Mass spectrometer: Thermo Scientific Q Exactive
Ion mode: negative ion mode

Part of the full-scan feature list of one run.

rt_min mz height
7.85 329.152 3.2e5
7.85 134.047 3.0e5
7.85 135.031 2.9e5
7.85 121.032 2.8e5
7.85 225.026 2.8e5
7.85 146.025 2.6e5
7.85 105.038 2.2e5
7.85 89.043 2.2e5
7.85 86.025 2.1e5
7.85 326.110 1.5e5
7.85 152.883 1.3e5
7.85 151.062 1.2e5
7.85 150.886 1.2e5
7.85 143.071 1.1e5
7.85 103.022 8.1e4
7.85 170.082 7.2e4
7.85 235.042 6.1e4
7.85 156.066 5.4e4
7.85 168.030 5.4e4
7.85 192.030 5.3e4
7.85 229.098 4.9e4
7.85 282.109 4.7e4
7.85 89.015 4.5e4
7.85 200.056 4.4e4
7.85 279.072 4.0e4
7.85 152.046 4.0e4
7.87 130.087 4.0e5
7.87 138.019 3.7e5
7.87 94.030 8.6e4
7.87 159.025 6.4e4
7.87 188.955 6.4e4
7.87 100.022 5.9e4
7.87 190.039 5.4e4
7.87 318.086 4.4e4
7.87 153.059 4.4e4
7.87 221.139 4.0e4
7.89 143.107 4.1e5
7.89 194.046 6.3e4
7.89 186.958 6.1e4
7.89 159.066 5.3e4
7.89 244.916 4.3e4
7.89 154.881 4.0e4
7.92 219.140 1.3e5
7.92 182.057 1.2e5
7.92 151.062 8.4e4
7.92 89.035 7.4e4
7.92 122.061 6.9e4
7.92 136.893 6.4e4
7.92 246.913 5.8e4
7.92 280.987 5.7e4
7.92 162.019 5.4e4
7.92 165.050 5.4e4
7.92 108.045 5.3e4
7.92 241.217 5.0e4
7.92 319.056 5.0e4
7.92 187.107 4.2e4
7.92 340.943 4.1e4
7.92 317.058 3.9e4
7.94 135.045 2.1e5
7.94 129.092 1.9e5
7.94 261.067 1.7e5
7.94 171.832 1.4e5
7.94 117.038 9.1e4
7.94 135.048 8.7e4
7.94 282.984 7.2e4
7.94 173.829 6.8e4
7.94 96.977 6.5e4
7.94 144.012 4.5e4
7.97 169.833 3.7e5
7.97 98.025 1.9e5
7.97 85.999 1.5e5
7.97 139.984 1.3e5
7.97 118.030 9.8e4
7.97 218.935 9.1e4
7.97 171.830 7.6e4
7.97 231.062 5.2e4
7.99 134.036 1.4e5
7.99 250.048 7.6e4
7.99 120.045 4.2e4
8.01 136.863 1.6e5
8.01 141.070 5.1e4
8.06 156.998 8.5e4
8.09 235.072 3.7e5
8.09 156.018 8.5e4
8.09 268.801 7.1e4
8.09 245.053 6.2e4
8.09 253.033 4.9e4
8.09 310.973 4.9e4
8.09 94.990 4.0e4
8.11 245.060 2.3e5
8.11 156.005 5.8e4
8.11 293.028 5.7e4
8.11 210.842 5.6e4
8.11 252.045 4.8e4
8.11 208.845 4.6e4
8.14 250.981 2.3e5
8.14 270.798 4.7e4
8.14 266.804 4.4e4
8.16 165.019 8.5e4
8.16 112.015 6.9e4
8.16 311.104 5.5e4
8.16 219.142 5.0e4
8.18 411.107 3.0e5
8.18 255.089 2.3e5
8.18 252.978 8.5e4
8.18 140.963 5.1e4
8.18 196.073 4.2e4
8.21 435.152 2.2e5
8.21 375.131 1.9e5
8.21 193.013 1.4e5
8.21 79.939 7.4e4
8.21 114.031 7.2e4
8.21 359.151 6.6e4
8.21 144.111 4.2e4
8.31 218.053 5.0e4
8.35 235.953 2.1e5
8.35 286.912 5.8e4
8.35 187.087 5.4e4
8.35 597.184 4.4e4
8.38 278.000 1.0e5
8.38 281.108 8.1e4
8.40 244.109 2.0e5
8.40 156.001 1.2e5
8.40 163.082 1.2e5
8.40 199.059 5.4e4
8.45 183.092 4.7e4
8.50 193.911 5.3e4
8.52 174.036 1.6e5
8.52 176.033 5.3e4
8.57 134.844 4.3e4
8.60 226.801 5.1e4
8.62 130.051 5.8e4
8.62 179.902 4.3e4
8.65 127.001 7.5e4
8.65 172.088 4.4e4
8.67 88.997 2.1e5
8.67 224.803 1.1e5
8.67 91.028 8.7e4
8.69 89.051 2.1e5
8.69 259.113 1.6e5
8.69 103.006 1.3e5
8.69 313.098 9.6e4
8.69 187.042 8.5e4
8.69 235.068 4.7e4
8.69 171.027 4.5e4
8.72 176.002 1.8e5
8.72 176.983 5.3e4
8.74 135.895 3.8e5
8.74 155.027 1.9e5
8.74 132.900 1.8e5
8.77 201.057 1.4e5
8.77 236.953 9.7e4
8.77 71.013 8.2e4
8.77 229.072 5.9e4
8.77 177.905 5.0e4
8.79 153.103 3.0e5
8.79 185.043 1.8e5
8.79 336.135 1.6e5
8.79 137.892 1.2e5
8.79 190.026 7.4e4
8.79 141.070 6.3e4
8.79 189.042 5.7e4
8.79 134.944 4.2e4
8.79 200.061 4.1e4
8.84 140.964 7.1e4
8.86 103.074 2.2e5
8.86 88.998 1.3e5
8.86 156.965 4.3e4
8.86 78.986 4.1e4
8.89 249.052 6.6e4
8.91 89.051 1.4e5
8.91 180.041 5.2e4
8.96 128.035 2.8e5
8.96 123.989 8.1e4
8.96 198.892 5.0e4
8.96 74.962 4.6e4
8.96 180.926 4.4e4
8.99 117.056 7.9e4
8.99 181.009 6.7e4
8.99 84.045 6.4e4
9.04 99.006 1.6e5
9.04 153.103 1.5e5
9.04 235.072 1.1e5
9.08 72.009 8.7e4
9.08 307.067 6.0e4
9.08 223.020 4.6e4
9.11 285.086 3.7e5
9.11 109.041 3.2e5
9.11 225.064 1.8e5
9.11 151.026 1.2e5
9.11 218.006 7.6e4
9.11 283.023 6.6e4
9.11 125.097 4.4e4
9.11 183.004 4.1e4
9.13 142.066 2.2e5
9.13 288.060 1.6e5
9.13 299.070 1.3e5
9.13 346.018 5.9e4
9.13 186.056 4.7e4
9.15 199.170 2.7e5
